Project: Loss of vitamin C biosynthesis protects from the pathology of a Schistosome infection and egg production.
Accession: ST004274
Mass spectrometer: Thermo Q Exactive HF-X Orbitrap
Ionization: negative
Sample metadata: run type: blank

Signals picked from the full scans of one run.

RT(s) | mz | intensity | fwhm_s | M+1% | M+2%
140 | 150.948 | 1.0e5 | 13 | - | -
140 | 127.051 | 1.0e5 | 15 | - | -
140 | 280.983 | 9.6e4 | 5 | - | -
140 | 270.252 | 9.3e4 | 18 | - | -
140 | 239.127 | 9.3e4 | 11 | - | -
140 | 157.126 | 9.0e4 | 22 | - | -
140 | 447.270 | 8.2e4 | 8 | - | -
140 | 84.991 | 8.2e4 | 10 | - | -
141 | 248.973 | 9.4e5 | 43 | - | -
141 | 271.105 | 3.5e5 | 9 | - | -
141 | 381.241 | 3.0e5 | 32 | - | -
141 | 184.984 | 2.9e5 | 57 | - | -
141 | 341.196 | 2.5e5 | 46 | - | -
141 | 255.310 | 1.9e5 | 8 | - | -
141 | 117.929 | 1.8e5 | 45 | - | -
141 | 157.994 | 1.5e5 | 10 | - | -
141 | 242.927 | 1.4e5 | 26 | - | -
141 | 191.108 | 1.2e5 | 30 | - | -
141 | 320.997 | 1.1e5 | 33 | - | -
141 | 84.009 | 8.1e4 | 11 | - | -
141 | 377.237 | 7.8e4 | 11 | - | -
141 | 77.876 | 7.2e4 | 14 | - | -
142 | 160.869 | 2.8e5 | 39 | - | -
142 | 113.024 | 1.7e5 | 16 | - | -
142 | 156.912 | 1.2e5 | 21 | - | -
142 | 199.098 | 8.4e4 | 31 | - | -
143 | 231.033 | 1.2e5 | 29 | - | -
143 | 164.035 | 6.2e4 | 9 | - | -
144 | 114.913 | 9.8e5 | 13 | - | -
146 | 118.992 | 1.2e5 | 38 | - | -
146 | 176.093 | 1.0e5 | 11 | - | -
146 | 118.051 | 7.5e4 | 8 | - | -
148 | 94.995 | 1.4e5 | 38 | - | -
148 | 143.021 | 1.3e5 | 45 | - | -
148 | 114.928 | 1.2e5 | 19 | - | -
148 | 330.902 | 1.0e5 | 42 | - | -
149 | 283.352 | 1.5e5 | 21 | - | -
149 | 155.038 | 1.3e5 | 11 | - | -
149 | 84.991 | 1.1e5 | 11 | - | -
149 | 239.128 | 9.2e4 | 9 | - | -
